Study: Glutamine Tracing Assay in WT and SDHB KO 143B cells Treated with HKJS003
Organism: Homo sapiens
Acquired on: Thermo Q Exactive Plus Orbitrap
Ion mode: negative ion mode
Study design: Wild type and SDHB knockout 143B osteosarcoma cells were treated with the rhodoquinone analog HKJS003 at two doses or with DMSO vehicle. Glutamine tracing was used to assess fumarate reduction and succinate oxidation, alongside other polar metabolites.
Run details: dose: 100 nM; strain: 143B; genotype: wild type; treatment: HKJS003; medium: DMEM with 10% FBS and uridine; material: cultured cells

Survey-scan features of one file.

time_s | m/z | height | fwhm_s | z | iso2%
813 | 115.029 | 8.0e4 | 35 | - | -
813 | 206.068 | 6.6e4 | 10 | - | -
813 | 149.082 | 6.2e4 | 22 | - | -
813 | 201.089 | 6.1e4 | 17 | - | -
813 | 197.083 | 6.1e4 | 17 | - | -
813 | 197.058 | 6.1e4 | 7 | - | -
813 | 257.116 | 5.9e4 | 37 | - | -
813 | 215.068 | 5.8e4 | 12 | - | -
813 | 252.101 | 5.7e4 | 22 | - | -
813 | 194.057 | 5.6e4 | 7 | - | -
816 | 131.083 | 7.0e4 | 107 | - | -
816 | 167.045 | 5.8e4 | 25 | - | -
816 | 122.071 | 5.8e4 | 17 | - | -
817 | 169.051 | 1.3e5 | 36 | - | -
817 | 241.084 | 1.2e5 | 24 | - | -
817 | 226.073 | 1.2e5 | 33 | - | -
817 | 147.055 | 1.1e5 | 36 | - | -
817 | 220.084 | 8.9e4 | 5 | - | -
817 | 129.029 | 8.4e4 | 20 | - | -
817 | 126.019 | 8.3e4 | 64 | - | -
817 | 258.100 | 7.4e4 | 10 | - | -
817 | 192.077 | 7.0e4 | 30 | - | -
817 | 136.891 | 7.0e4 | 77 | - | -
817 | 84.027 | 6.9e4 | 16 | - | -
817 | 124.014 | 6.9e4 | 19 | - | -
817 | 180.041 | 6.9e4 | 48 | - | -
817 | 215.057 | 6.4e4 | 10 | - | -
817 | 156.041 | 6.3e4 | 12 | - | -
817 | 93.045 | 6.3e4 | 38 | - | -
817 | 231.100 | 5.9e4 | 4 | - | -
817 | 186.041 | 5.8e4 | 9 | - | -
817 | 92.013 | 5.8e4 | 17 | - | -
817 | 165.066 | 5.6e4 | 17 | - | -
817 | 238.073 | 5.6e4 | 4 | - | -
819 | 140.071 | 6.4e4 | 93 | - | -
819 | 186.157 | 5.2e4 | 16 | - | -
820 | 74.992 | 2.3e5 | 9 | - | -
822 | 117.020 | 2.8e5 | 26 | - | -
822 | 97.003 | 1.0e5 | 45 | - | -
822 | 135.038 | 8.2e4 | 22 | - | -
